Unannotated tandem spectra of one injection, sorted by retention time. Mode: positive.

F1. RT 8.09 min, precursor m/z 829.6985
BEGIN PEAKS
184.073 / 11.32
185.072 / 1.96
638.632 / 0.81
650.635 / 2.02
654.623 / 1.88
655.619 / 1.99
668.649 / 1.77
762.622 / 2.36
778.597 / 3.54
778.640 / 1.17
779.610 / 1.34
815.697 / 4.25
819.644 / 0.92
819.696 / 1.83
821.706 / 12.15
822.687 / 2.31
822.728 / 3.36
829.688 / 100.00
END PEAKS

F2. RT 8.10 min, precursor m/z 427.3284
BEGIN PEAKS
86.100 / 1.74
93.067 / 1.94
118.918 / 3.97
136.933 / 1.85
162.947 / 25.44
185.119 / 3.13
222.021 / 7.23
264.269 / 11.50
265.266 / 1.88
265.275 / 2.34
295.210 / 2.97
307.211 / 1.51
308.215 / 5.05
376.381 / 1.68
406.335 / 6.38
418.321 / 25.22
418.825 / 10.82
427.326 / 100.00
END PEAKS

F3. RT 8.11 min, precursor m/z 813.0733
BEGIN PEAKS
184.073 / 100.00
627.531 / 9.99
628.533 / 62.11
632.642 / 8.06
633.636 / 6.00
650.641 / 4.28
651.651 / 8.11
794.645 / 4.05
795.685 / 9.04
811.139 / 4.09
END PEAKS

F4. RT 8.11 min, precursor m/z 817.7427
BEGIN PEAKS
125.000 / 4.68
184.073 / 100.00
185.076 / 50.76
186.078 / 22.68
799.697 / 17.76
815.097 / 7.29
END PEAKS

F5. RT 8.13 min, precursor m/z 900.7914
BEGIN PEAKS
86.095 / 2.41
184.072 / 4.08
198.089 / 1.64
695.623 / 1.32
717.614 / 7.13
717.660 / 1.15
756.572 / 1.16
757.547 / 1.65
815.697 / 12.65
829.710 / 2.27
829.738 / 1.89
837.695 / 2.46
838.669 / 1.35
840.674 / 2.96
841.609 / 21.44
842.713 / 8.39
883.713 / 1.32
900.786 / 100.00
END PEAKS

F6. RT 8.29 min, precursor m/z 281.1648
BEGIN PEAKS
123.034 / 4.03
149.023 / 42.87
150.026 / 76.66
151.028 / 100.00
206.091 / 8.37
207.092 / 16.53
281.168 / 23.82
END PEAKS

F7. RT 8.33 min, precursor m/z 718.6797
BEGIN PEAKS
59.062 / 5.66
184.073 / 5.67
341.302 / 3.05
343.294 / 1.60
418.331 / 1.44
419.357 / 2.32
577.513 / 3.47
577.532 / 3.15
603.535 / 19.40
683.578 / 3.21
683.613 / 7.24
701.503 / 1.57
701.558 / 2.00
701.576 / 3.05
701.604 / 1.70
701.624 / 1.43
701.662 / 1.43
718.680 / 100.00
END PEAKS

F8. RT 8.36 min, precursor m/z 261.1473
BEGIN PEAKS
88.112 / 15.59
98.976 / 100.00
99.978 / 22.21
99.987 / 6.04
139.998 / 32.17
140.998 / 14.34
141.009 / 10.76
158.993 / 15.23
159.021 / 7.62
159.031 / 30.47
159.968 / 7.64
159.998 / 19.10
160.035 / 30.56
201.062 / 25.69
END PEAKS

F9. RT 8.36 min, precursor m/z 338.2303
BEGIN PEAKS
59.063 / 100.00
60.064 / 14.75
60.083 / 33.73
84.081 / 4.71
97.103 / 4.55
149.028 / 9.84
279.101 / 4.29
280.170 / 4.30
303.297 / 7.15
321.270 / 9.20
321.310 / 10.90
END PEAKS

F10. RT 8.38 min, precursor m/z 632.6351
BEGIN PEAKS
252.267 / 1.55
253.272 / 1.01
264.268 / 21.29
265.271 / 10.94
266.275 / 3.68
282.278 / 3.27
283.282 / 1.28
390.308 / 1.75
602.618 / 1.67
614.551 / 1.39
614.615 / 8.70
632.627 / 100.00
END PEAKS

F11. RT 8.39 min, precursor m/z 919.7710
BEGIN PEAKS
59.062 / 1.59
184.073 / 1.43
279.161 / 1.61
341.298 / 1.53
342.305 / 1.17
578.525 / 1.17
605.541 / 1.08
606.571 / 2.01
619.456 / 1.64
640.601 / 1.48
641.583 / 1.72
834.675 / 10.06
837.683 / 2.59
857.672 / 2.42
861.690 / 1.29
884.721 / 1.45
902.701 / 2.56
919.768 / 100.00
END PEAKS

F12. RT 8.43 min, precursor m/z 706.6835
BEGIN PEAKS
59.063 / 25.32
264.268 / 2.38
630.618 / 11.61
648.627 / 2.80
704.430 / 1.97
706.680 / 100.00
END PEAKS

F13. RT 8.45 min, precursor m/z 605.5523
BEGIN PEAKS
252.268 / 8.40
253.271 / 8.66
264.268 / 100.00
265.271 / 83.19
282.280 / 12.61
283.283 / 10.67
575.596 / 9.78
587.593 / 40.55
END PEAKS

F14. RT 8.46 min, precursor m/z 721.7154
BEGIN PEAKS
59.063 / 7.76
74.098 / 9.72
88.112 / 2.93
184.070 / 5.22
264.268 / 14.75
282.278 / 4.21
323.224 / 3.85
404.317 / 4.76
405.326 / 7.49
580.546 / 4.25
604.598 / 10.60
606.556 / 14.23
612.618 / 4.07
622.609 / 6.51
630.621 / 52.27
648.636 / 22.01
661.498 / 5.35
721.714 / 100.00
END PEAKS

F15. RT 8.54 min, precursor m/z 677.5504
BEGIN PEAKS
59.063 / 0.91
264.264 / 0.89
265.268 / 0.97
266.278 / 0.80
291.284 / 1.12
314.252 / 1.35
505.345 / 0.82
579.532 / 15.81
614.619 / 1.66
617.163 / 1.10
632.629 / 6.85
641.628 / 0.89
645.601 / 1.05
659.641 / 12.12
660.584 / 2.72
660.608 / 3.10
675.406 / 0.79
677.547 / 100.00
END PEAKS

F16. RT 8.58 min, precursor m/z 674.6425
BEGIN PEAKS
262.253 / 10.97
264.268 / 4.78
290.285 / 4.04
313.254 / 3.65
387.290 / 9.17
638.626 / 5.83
639.575 / 7.65
656.636 / 73.88
657.583 / 26.17
674.636 / 100.00
END PEAKS

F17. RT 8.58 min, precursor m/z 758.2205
BEGIN PEAKS
147.065 / 1.76
184.074 / 1.59
207.032 / 1.33
221.083 / 2.72
281.052 / 15.80
295.107 / 0.84
326.966 / 1.11
341.019 / 7.34
355.073 / 5.54
415.037 / 4.10
429.093 / 8.56
475.002 / 0.74
503.110 / 11.93
755.809 / 0.70
758.226 / 100.00
END PEAKS

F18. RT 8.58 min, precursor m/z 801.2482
BEGIN PEAKS
59.062 / 7.44
184.072 / 25.50
185.074 / 1.68
423.389 / 2.11
627.551 / 2.06
628.577 / 2.06
660.612 / 3.70
660.669 / 18.00
714.446 / 1.92
719.595 / 2.20
741.364 / 2.80
741.384 / 2.80
741.455 / 1.68
741.482 / 1.68
783.695 / 4.31
784.557 / 2.30
792.511 / 2.31
801.250 / 100.00
END PEAKS

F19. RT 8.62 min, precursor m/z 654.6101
BEGIN PEAKS
268.261 / 4.61
286.271 / 11.78
313.272 / 11.86
339.290 / 11.41
341.305 / 13.66
353.306 / 19.48
355.321 / 13.29
381.323 / 4.44
381.336 / 7.07
601.589 / 4.27
619.565 / 100.00
636.626 / 22.41
637.570 / 6.44
637.592 / 4.66
END PEAKS

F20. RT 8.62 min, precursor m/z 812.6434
BEGIN PEAKS
184.071 / 5.72
207.997 / 6.55
264.266 / 8.42
341.307 / 5.79
421.366 / 5.34
605.548 / 4.25
614.620 / 3.89
627.535 / 86.59
632.638 / 18.40
671.630 / 4.84
794.688 / 40.00
812.654 / 100.00
END PEAKS

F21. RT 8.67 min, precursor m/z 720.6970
BEGIN PEAKS
59.063 / 5.39
184.072 / 3.66
579.532 / 7.52
605.552 / 16.21
619.627 / 0.91
644.641 / 2.52
660.626 / 0.67
685.595 / 0.69
685.620 / 0.74
703.610 / 1.05
703.646 / 1.22
720.696 / 100.00
END PEAKS

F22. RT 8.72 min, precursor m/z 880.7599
BEGIN PEAKS
184.073 / 1.71
277.220 / 1.57
467.367 / 1.31
507.406 / 2.09
549.486 / 2.07
551.502 / 11.32
565.492 / 1.41
571.478 / 1.36
577.515 / 1.58
589.480 / 24.89
607.484 / 4.09
721.598 / 5.51
739.658 / 19.65
793.486 / 1.38
827.710 / 3.36
845.720 / 13.98
863.747 / 1.53
880.753 / 100.00
END PEAKS

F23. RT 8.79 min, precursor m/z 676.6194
BEGIN PEAKS
264.267 / 7.34
292.298 / 13.84
297.254 / 4.04
315.269 / 12.32
389.305 / 34.96
390.310 / 8.95
391.316 / 14.95
417.331 / 6.53
641.589 / 31.35
658.648 / 63.53
659.597 / 100.00
END PEAKS

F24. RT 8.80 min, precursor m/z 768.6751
BEGIN PEAKS
184.072 / 8.74
341.308 / 8.28
467.372 / 25.72
495.381 / 5.84
495.404 / 19.69
579.534 / 28.78
627.533 / 92.23
653.543 / 11.76
653.574 / 8.10
683.584 / 5.60
768.669 / 100.00
END PEAKS

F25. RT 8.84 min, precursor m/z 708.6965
BEGIN PEAKS
59.063 / 24.22
264.268 / 2.27
409.330 / 1.08
614.625 / 0.98
632.635 / 10.31
650.648 / 2.77
706.437 / 1.62
708.698 / 100.00
END PEAKS

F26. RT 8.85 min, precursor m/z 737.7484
BEGIN PEAKS
88.113 / 34.79
264.270 / 5.01
614.623 / 2.31
632.633 / 28.22
650.643 / 10.77
737.750 / 100.00
END PEAKS

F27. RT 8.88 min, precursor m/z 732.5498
BEGIN PEAKS
184.072 / 9.66
547.335 / 1.11
573.479 / 0.71
632.622 / 0.64
647.569 / 1.54
672.624 / 12.66
673.633 / 4.14
674.634 / 4.14
684.621 / 0.69
697.613 / 1.06
714.615 / 0.84
715.556 / 0.68
732.560 / 100.00
END PEAKS

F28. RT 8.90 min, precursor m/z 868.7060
BEGIN PEAKS
672.618 / 2.05
683.595 / 29.47
808.502 / 1.24
868.705 / 100.00
END PEAKS

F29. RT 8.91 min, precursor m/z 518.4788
BEGIN PEAKS
81.074 / 1.90
88.116 / 0.55
123.116 / 7.69
124.120 / 0.81
159.062 / 3.99
265.238 / 0.95
355.327 / 1.10
381.297 / 11.93
431.321 / 0.91
441.308 / 1.99
441.335 / 2.71
481.929 / 1.44
482.437 / 0.96
483.362 / 1.92
483.382 / 3.04
501.354 / 1.47
518.478 / 100.00
END PEAKS

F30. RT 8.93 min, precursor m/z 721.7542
BEGIN PEAKS
59.062 / 3.62
88.112 / 28.39
184.075 / 2.31
314.280 / 2.19
339.300 / 2.29
340.288 / 2.43
397.277 / 5.19
421.370 / 3.67
451.220 / 2.18
580.538 / 6.10
606.556 / 14.04
616.653 / 2.73
634.643 / 13.07
686.617 / 13.75
703.696 / 2.19
704.634 / 2.68
704.680 / 1.95
721.753 / 100.00
END PEAKS

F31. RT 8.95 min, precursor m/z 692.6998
BEGIN PEAKS
59.063 / 8.50
301.140 / 11.90
302.143 / 7.75
413.267 / 24.50
414.267 / 40.65
577.520 / 48.75
634.645 / 2.46
675.489 / 2.40
692.702 / 100.00
END PEAKS

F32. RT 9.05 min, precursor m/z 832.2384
BEGIN PEAKS
184.074 / 1.58
221.082 / 3.75
267.000 / 1.13
281.050 / 5.19
341.022 / 3.29
355.070 / 21.56
415.041 / 1.96
429.090 / 2.68
503.107 / 3.87
649.515 / 2.20
691.661 / 17.55
725.332 / 1.21
745.474 / 1.65
772.606 / 0.87
773.516 / 1.66
774.591 / 0.87
815.208 / 1.51
832.241 / 100.00
END PEAKS

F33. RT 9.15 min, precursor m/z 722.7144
BEGIN PEAKS
59.062 / 6.03
88.112 / 1.51
607.392 / 1.65
607.562 / 16.33
646.645 / 1.62
655.643 / 2.04
663.452 / 2.70
664.658 / 1.91
673.653 / 3.85
687.639 / 1.58
687.673 / 2.95
687.704 / 1.33
704.695 / 2.20
705.495 / 11.99
705.584 / 2.70
705.645 / 1.41
705.690 / 4.39
722.713 / 100.00
END PEAKS

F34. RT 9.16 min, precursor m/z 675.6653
BEGIN PEAKS
360.352 / 33.06
640.629 / 100.00
658.641 / 4.94
675.666 / 10.03
END PEAKS

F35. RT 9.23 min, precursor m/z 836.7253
BEGIN PEAKS
521.456 / 5.87
523.474 / 5.99
545.459 / 4.11
547.474 / 3.82
549.491 / 14.09
551.506 / 13.46
563.468 / 64.84
565.484 / 8.23
591.500 / 11.34
651.535 / 34.03
801.703 / 3.35
819.707 / 39.06
836.734 / 100.00
END PEAKS

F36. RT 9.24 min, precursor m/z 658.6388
BEGIN PEAKS
360.353 / 16.06
640.630 / 100.00
END PEAKS

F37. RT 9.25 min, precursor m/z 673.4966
BEGIN PEAKS
358.341 / 17.00
638.613 / 100.00
655.611 / 4.24
END PEAKS

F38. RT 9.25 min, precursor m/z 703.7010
BEGIN PEAKS
184.073 / 13.48
255.210 / 1.79
343.252 / 0.90
344.257 / 1.13
361.270 / 3.87
362.283 / 3.17
559.436 / 1.15
605.540 / 2.55
605.573 / 0.90
630.613 / 1.02
640.615 / 1.39
640.641 / 1.54
643.645 / 1.64
653.631 / 0.83
671.667 / 1.53
685.569 / 2.76
685.685 / 1.59
703.691 / 100.00
END PEAKS

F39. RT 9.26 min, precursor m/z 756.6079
BEGIN PEAKS
337.240 / 17.91
397.299 / 2.15
696.582 / 32.91
756.606 / 100.00
END PEAKS

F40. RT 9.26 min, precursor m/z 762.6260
BEGIN PEAKS
577.521 / 12.52
680.623 / 100.00
702.605 / 6.28
762.617 / 84.13
END PEAKS

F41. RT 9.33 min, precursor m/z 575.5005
BEGIN PEAKS
149.023 / 9.66
150.027 / 2.87
205.086 / 5.54
206.089 / 4.22
279.158 / 14.28
280.163 / 14.33
575.504 / 100.00
END PEAKS

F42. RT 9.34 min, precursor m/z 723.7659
BEGIN PEAKS
88.113 / 32.81
337.280 / 6.01
338.271 / 4.99
339.292 / 6.35
426.405 / 5.18
495.265 / 5.09
607.392 / 10.94
608.564 / 12.16
625.511 / 10.43
636.655 / 9.28
636.678 / 5.09
663.453 / 37.64
687.676 / 7.17
688.635 / 56.82
705.684 / 11.01
706.477 / 6.79
706.676 / 8.16
723.771 / 100.00
END PEAKS

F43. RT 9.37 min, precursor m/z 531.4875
BEGIN PEAKS
57.074 / 0.52
59.064 / 0.68
71.090 / 0.81
81.071 / 0.52
123.116 / 4.88
411.152 / 0.61
413.264 / 1.02
449.373 / 1.10
458.396 / 1.51
494.945 / 3.16
495.441 / 0.67
529.836 / 0.53
531.487 / 100.00
END PEAKS

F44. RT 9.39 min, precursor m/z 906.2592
BEGIN PEAKS
207.033 / 0.79
221.083 / 3.15
267.000 / 0.66
281.050 / 3.27
295.104 / 1.18
341.019 / 4.32
355.071 / 9.94
415.038 / 1.22
429.090 / 14.76
503.112 / 1.51
577.522 / 0.85
579.535 / 1.21
605.483 / 0.96
633.509 / 1.86
871.751 / 2.28
889.228 / 1.04
889.750 / 1.50
906.259 / 100.00
END PEAKS

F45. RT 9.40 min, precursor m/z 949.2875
BEGIN PEAKS
59.062 / 3.61
552.503 / 1.24
650.541 / 1.05
671.609 / 1.07
671.659 / 0.83
761.600 / 0.76
818.581 / 0.92
818.620 / 2.46
819.646 / 0.95
867.695 / 0.95
869.593 / 1.22
889.497 / 0.96
889.611 / 1.54
913.424 / 0.73
914.808 / 1.22
914.845 / 0.69
932.882 / 1.12
949.290 / 100.00
END PEAKS

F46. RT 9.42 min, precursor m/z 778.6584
BEGIN PEAKS
221.047 / 17.86
461.290 / 6.33
473.329 / 26.23
725.616 / 10.27
743.616 / 100.00
761.628 / 10.33
END PEAKS

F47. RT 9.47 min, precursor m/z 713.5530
BEGIN PEAKS
149.134 / 1.41
197.081 / 14.40
217.201 / 1.28
411.351 / 1.59
412.347 / 3.53
439.389 / 5.78
440.378 / 7.75
467.405 / 1.50
468.424 / 2.92
495.444 / 1.89
496.442 / 5.53
524.479 / 1.86
551.490 / 1.45
552.510 / 3.01
579.529 / 1.75
580.542 / 3.02
631.480 / 2.01
713.548 / 100.00
END PEAKS

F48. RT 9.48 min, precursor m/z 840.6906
BEGIN PEAKS
655.563 / 35.45
753.549 / 1.52
763.508 / 4.79
775.546 / 3.20
782.579 / 1.81
823.731 / 1.80
840.690 / 100.00
END PEAKS

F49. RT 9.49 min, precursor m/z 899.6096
BEGIN PEAKS
603.542 / 6.39
617.510 / 12.30
817.609 / 100.00
END PEAKS

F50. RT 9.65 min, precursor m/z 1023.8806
BEGIN PEAKS
59.063 / 2.70
184.073 / 10.80
767.649 / 1.01
769.641 / 0.66
769.678 / 0.51
1023.886 / 100.00
END PEAKS

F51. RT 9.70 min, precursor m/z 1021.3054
BEGIN PEAKS
59.063 / 2.69
838.813 / 0.64
926.852 / 0.59
936.457 / 0.80
986.824 / 1.21
1021.306 / 100.00
END PEAKS

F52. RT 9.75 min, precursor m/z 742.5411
BEGIN PEAKS
341.313 / 7.89
362.281 / 8.72
440.385 / 7.31
441.381 / 5.05
467.406 / 9.09
468.404 / 15.75
469.391 / 11.56
469.420 / 12.49
495.434 / 5.08
496.444 / 13.91
497.452 / 15.65
524.472 / 17.69
525.478 / 28.36
553.513 / 7.91
601.517 / 5.89
627.537 / 62.51
725.518 / 10.91
742.549 / 100.00
END PEAKS

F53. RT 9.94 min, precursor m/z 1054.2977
BEGIN PEAKS
147.066 / 0.51
184.072 / 2.42
207.032 / 0.69
221.084 / 2.63
281.051 / 4.77
295.101 / 1.32
341.021 / 1.79
355.070 / 11.76
369.123 / 0.77
415.038 / 1.41
429.088 / 5.92
503.112 / 5.86
577.132 / 1.53
1036.979 / 0.71
1037.274 / 2.08
1054.301 / 100.00
END PEAKS

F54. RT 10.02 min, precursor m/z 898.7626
BEGIN PEAKS
355.287 / 0.81
437.361 / 1.20
438.372 / 0.76
439.374 / 1.58
465.368 / 0.81
467.376 / 6.81
483.368 / 3.16
550.497 / 1.06
551.504 / 12.95
579.535 / 1.33
599.496 / 0.97
600.503 / 2.25
601.515 / 3.02
627.538 / 1.94
711.641 / 1.80
740.646 / 0.94
881.755 / 2.08
898.773 / 100.00
END PEAKS

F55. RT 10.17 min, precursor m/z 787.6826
BEGIN PEAKS
184.073 / 2.96
397.297 / 0.92
531.440 / 0.97
537.482 / 0.56
545.459 / 0.69
559.465 / 1.03
602.526 / 1.02
713.699 / 0.65
714.709 / 0.64
785.144 / 0.60
785.231 / 0.57
787.677 / 100.00
END PEAKS

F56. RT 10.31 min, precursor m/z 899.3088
BEGIN PEAKS
313.264 / 18.03
314.263 / 10.64
551.503 / 47.07
552.507 / 58.69
577.518 / 39.34
578.523 / 51.28
594.852 / 5.54
595.851 / 5.62
598.491 / 6.25
599.498 / 12.36
600.508 / 17.25
625.521 / 58.86
626.522 / 100.00
628.538 / 6.47
654.557 / 5.93
881.760 / 6.52
882.764 / 75.95
899.306 / 28.05
END PEAKS

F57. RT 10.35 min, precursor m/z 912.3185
BEGIN PEAKS
563.505 / 1.15
566.525 / 1.35
606.847 / 1.42
607.853 / 22.14
608.857 / 27.12
609.868 / 19.57
610.872 / 14.31
611.878 / 13.48
612.879 / 8.53
613.515 / 1.46
613.887 / 2.52
854.727 / 1.66
894.863 / 2.29
895.775 / 2.79
912.315 / 100.00
END PEAKS

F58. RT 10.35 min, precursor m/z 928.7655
BEGIN PEAKS
385.277 / 4.93
578.525 / 4.44
627.531 / 5.82
628.539 / 5.52
629.527 / 4.63
671.503 / 100.00
827.703 / 6.51
911.785 / 11.45
END PEAKS

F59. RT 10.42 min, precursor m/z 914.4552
BEGIN PEAKS
608.861 / 13.36
609.867 / 87.74
610.873 / 100.00
611.879 / 85.36
612.886 / 60.99
613.893 / 29.74
614.895 / 4.69
END PEAKS

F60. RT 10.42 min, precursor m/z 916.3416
BEGIN PEAKS
610.875 / 18.75
611.879 / 73.39
612.885 / 70.85
613.892 / 46.95
614.897 / 9.47
916.341 / 100.00
END PEAKS

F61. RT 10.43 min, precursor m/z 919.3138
BEGIN PEAKS
612.889 / 13.98
613.891 / 77.03
614.895 / 100.00
615.904 / 21.75
END PEAKS

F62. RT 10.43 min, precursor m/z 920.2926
BEGIN PEAKS
613.894 / 47.55
614.896 / 95.45
615.899 / 100.00
616.902 / 8.13
END PEAKS

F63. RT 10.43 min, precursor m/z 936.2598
BEGIN PEAKS
325.280 / 0.72
591.537 / 3.93
635.510 / 0.50
637.512 / 0.93
651.528 / 0.51
829.688 / 0.53
854.726 / 0.54
919.755 / 1.01
919.817 / 0.81
923.310 / 2.66
923.337 / 0.69
936.262 / 100.00
END PEAKS

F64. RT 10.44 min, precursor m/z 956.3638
BEGIN PEAKS
59.063 / 4.96
387.289 / 1.22
609.521 / 1.74
611.537 / 2.50
673.517 / 25.73
699.533 / 22.98
939.791 / 3.02
956.363 / 100.00
END PEAKS

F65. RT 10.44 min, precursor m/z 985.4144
BEGIN PEAKS
88.113 / 10.27
89.115 / 0.89
638.574 / 1.48
639.563 / 0.81
700.541 / 0.91
701.532 / 0.79
702.540 / 0.73
702.580 / 0.97
842.758 / 1.33
917.216 / 0.83
917.272 / 0.97
919.256 / 0.90
925.295 / 1.18
927.310 / 0.84
967.955 / 1.28
968.698 / 1.14
968.799 / 0.71
985.410 / 100.00
END PEAKS

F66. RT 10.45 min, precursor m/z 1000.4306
BEGIN PEAKS
102.128 / 7.98
341.304 / 6.03
627.530 / 4.00
651.532 / 19.82
653.554 / 20.91
655.566 / 100.00
679.565 / 5.56
699.536 / 31.94
701.609 / 12.78
918.288 / 17.44
919.286 / 6.01
983.811 / 32.36
1000.429 / 75.56
END PEAKS

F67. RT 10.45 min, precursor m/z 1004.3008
BEGIN PEAKS
919.294 / 12.30
922.299 / 98.14
1004.295 / 100.00
END PEAKS

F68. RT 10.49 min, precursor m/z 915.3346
BEGIN PEAKS
609.868 / 3.01
610.874 / 31.01
611.881 / 34.74
612.886 / 22.38
613.893 / 8.15
830.732 / 2.48
915.338 / 100.00
END PEAKS

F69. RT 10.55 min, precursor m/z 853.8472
BEGIN PEAKS
550.486 / 7.56
551.492 / 23.26
552.503 / 40.42
553.508 / 61.20
554.509 / 44.89
577.516 / 8.82
578.519 / 55.75
579.525 / 99.02
580.526 / 100.00
581.539 / 8.60
582.542 / 6.76
780.761 / 8.38
END PEAKS

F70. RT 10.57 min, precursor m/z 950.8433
BEGIN PEAKS
311.234 / 7.86
603.537 / 4.49
605.549 / 100.00
613.878 / 12.97
614.893 / 18.95
627.529 / 5.08
645.944 / 20.59
645.967 / 9.43
646.953 / 44.26
649.523 / 26.67
651.529 / 25.60
825.800 / 5.15
856.741 / 4.11
881.753 / 12.04
881.790 / 4.86
882.753 / 10.20
933.768 / 6.03
933.800 / 12.70
END PEAKS

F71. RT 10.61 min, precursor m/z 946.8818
BEGIN PEAKS
88.113 / 10.68
610.878 / 39.03
611.877 / 49.75
612.882 / 32.07
613.881 / 12.24
641.913 / 7.52
641.935 / 4.20
642.926 / 88.56
643.930 / 100.00
644.942 / 51.86
645.950 / 22.47
663.534 / 5.89
675.533 / 4.47
861.742 / 10.57
888.751 / 9.72
929.929 / 4.02
944.369 / 5.29
END PEAKS

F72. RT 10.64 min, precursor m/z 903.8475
BEGIN PEAKS
578.524 / 6.15
579.534 / 6.09
580.537 / 10.90
601.520 / 16.12
602.523 / 32.85
603.537 / 51.59
604.539 / 100.00
605.548 / 9.78
606.556 / 18.49
629.549 / 10.36
630.554 / 24.02
886.795 / 15.94
END PEAKS

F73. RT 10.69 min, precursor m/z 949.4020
BEGIN PEAKS
301.146 / 2.71
602.564 / 2.04
612.890 / 11.67
613.892 / 9.33
643.941 / 1.49
644.944 / 34.60
645.950 / 17.43
646.962 / 1.42
671.562 / 1.65
889.712 / 1.91
932.811 / 2.35
949.402 / 100.00
END PEAKS

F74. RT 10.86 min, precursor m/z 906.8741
BEGIN PEAKS
59.063 / 23.47
577.512 / 14.32
578.525 / 7.24
579.515 / 7.18
581.540 / 7.85
603.532 / 20.32
604.536 / 67.67
605.544 / 100.00
606.553 / 55.49
607.560 / 82.97
608.566 / 18.53
609.575 / 17.34
632.555 / 8.72
632.581 / 7.34
633.583 / 25.18
634.577 / 14.25
635.601 / 6.52
839.859 / 8.37
END PEAKS

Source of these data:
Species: Mus musculus
Material: macrophages
Genotype: wild type
Method: QTOF positive mode
Study: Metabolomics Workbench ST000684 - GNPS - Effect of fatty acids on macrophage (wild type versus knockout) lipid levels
